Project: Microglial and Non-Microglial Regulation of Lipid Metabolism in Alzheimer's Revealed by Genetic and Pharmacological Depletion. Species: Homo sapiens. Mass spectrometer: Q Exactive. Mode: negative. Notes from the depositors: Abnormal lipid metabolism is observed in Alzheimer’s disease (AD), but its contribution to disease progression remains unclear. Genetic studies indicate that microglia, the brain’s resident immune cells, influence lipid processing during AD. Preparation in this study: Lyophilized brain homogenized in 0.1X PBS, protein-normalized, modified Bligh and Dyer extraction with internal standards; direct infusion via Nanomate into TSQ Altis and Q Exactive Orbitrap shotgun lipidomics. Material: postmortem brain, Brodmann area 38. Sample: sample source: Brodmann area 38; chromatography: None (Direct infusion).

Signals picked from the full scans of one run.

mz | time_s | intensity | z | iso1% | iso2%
678.468 | 74 | 5.6e4 | - | - | -
667.938 | 74 | 4.9e4 | - | - | -
678.903 | 74 | 4.8e4 | - | - | -
698.965 | 74 | 4.4e4 | - | - | -
890.924 | 75 | 4.2e4 | - | - | -
871.562 | 75 | 5.7e4 | - | - | -
910.931 | 76 | 4.7e4 | - | - | -
764.003 | 77 | 7.3e4 | - | - | -
835.567 | 77 | 7.0e4 | - | - | -
682.440 | 77 | 6.1e4 | - | - | -
889.570 | 77 | 6.0e4 | - | - | -
723.510 | 77 | 5.7e4 | - | - | -
563.518 | 77 | 5.2e4 | - | - | -
821.546 | 77 | 5.1e4 | - | - | -
751.521 | 77 | 4.4e4 | - | - | -
578.296 | 77 | 3.9e4 | - | - | -
741.010 | 77 | 6.4e4 | - | - | -
787.848 | 77 | 4.9e4 | - | - | -
724.940 | 77 | 3.8e4 | - | - | -
885.586 | 78 | 6.0e4 | - | - | -
851.519 | 78 | 5.9e4 | - | - | -
604.860 | 78 | 5.4e4 | - | - | -
745.551 | 78 | 4.7e4 | - | - | -
591.946 | 78 | 3.9e4 | - | - | -
817.529 | 78 | 7.6e4 | - | - | -
752.550 | 78 | 6.8e4 | - | - | -
681.467 | 78 | 6.7e4 | - | - | -
759.973 | 78 | 6.3e4 | - | - | -
771.529 | 78 | 5.7e4 | - | - | -
973.829 | 79 | 4.1e4 | - | - | -
578.269 | 79 | 3.5e4 | - | - | -
618.875 | 81 | 7.2e4 | - | - | -
838.585 | 81 | 7.2e4 | - | - | -
935.661 | 81 | 7.1e4 | - | - | -
629.367 | 81 | 7.0e4 | - | - | -
631.467 | 81 | 6.4e4 | - | - | -
646.608 | 81 | 6.4e4 | - | - | -
718.459 | 81 | 6.4e4 | - | - | -
791.931 | 81 | 6.3e4 | - | - | -
794.943 | 81 | 6.2e4 | - | - | -
827.556 | 81 | 6.1e4 | 1 | 54 | -
665.434 | 81 | 5.9e4 | - | - | -
943.796 | 81 | 5.6e4 | - | - | -
794.499 | 81 | 5.6e4 | - | - | -
609.483 | 81 | 5.4e4 | - | - | -
573.325 | 81 | 5.3e4 | - | - | -
568.534 | 81 | 4.9e4 | - | - | -
684.535 | 81 | 4.8e4 | - | - | -
834.784 | 81 | 4.4e4 | - | - | -
582.373 | 82 | 6.9e4 | - | - | -
712.434 | 82 | 5.3e4 | - | - | -
646.608 | 84 | 6.2e4 | - | - | -
741.935 | 84 | 5.8e4 | - | - | -
630.371 | 84 | 5.5e4 | - | - | -
824.932 | 84 | 4.6e4 | - | - | -
869.546 | 85 | 7.1e4 | - | - | -
715.500 | 85 | 7.0e4 | - | - | -
866.512 | 85 | 6.9e4 | - | - | -
975.774 | 85 | 6.8e4 | - | - | -
726.433 | 85 | 6.7e4 | - | - | -
660.442 | 85 | 6.6e4 | - | - | -
877.619 | 85 | 6.5e4 | - | - | -
758.927 | 85 | 5.6e4 | - | - | -
773.487 | 85 | 5.5e4 | - | - | -
740.936 | 85 | 5.4e4 | - | - | -
759.494 | 85 | 5.2e4 | - | - | -
859.925 | 85 | 4.3e4 | - | - | -
678.467 | 86 | 4.5e4 | - | - | -
591.946 | 86 | 4.2e4 | - | - | -
840.524 | 86 | 4.9e4 | - | - | -
667.938 | 86 | 4.1e4 | - | - | -
609.483 | 87 | 3.9e4 | - | - | -
778.534 | 87 | 3.8e4 | - | - | -
973.829 | 88 | 5.1e4 | - | - | -
604.860 | 88 | 4.4e4 | - | - | -
823.561 | 88 | 7.0e4 | - | - | -
698.966 | 88 | 6.7e4 | - | - | -
574.951 | 88 | 6.7e4 | - | - | -
862.646 | 88 | 5.9e4 | - | - | -
577.449 | 88 | 4.6e4 | - | - | -
610.952 | 88 | 4.2e4 | - | - | -
906.514 | 89 | 7.3e4 | - | - | -
793.430 | 89 | 7.2e4 | - | - | -
631.467 | 89 | 5.5e4 | - | - | -
651.401 | 89 | 4.9e4 | - | - | -
772.981 | 89 | 4.5e4 | - | - | -
828.569 | 89 | 4.4e4 | - | - | -
753.011 | 89 | 7.2e4 | - | - | -
724.940 | 89 | 6.8e4 | - | - | -
791.932 | 89 | 6.7e4 | - | - | -
787.562 | 89 | 5.9e4 | - | - | -
898.500 | 89 | 5.1e4 | - | - | -
556.299 | 89 | 4.6e4 | - | - | -
563.499 | 89 | 4.6e4 | - | - | -
760.542 | 89 | 4.2e4 | - | - | -
880.505 | 89 | 4.2e4 | - | - | -
730.479 | 89 | 4.1e4 | - | - | -
935.661 | 89 | 3.7e4 | - | - | -
610.446 | 90 | 7.2e4 | - | - | -
634.942 | 90 | 6.6e4 | - | - | -
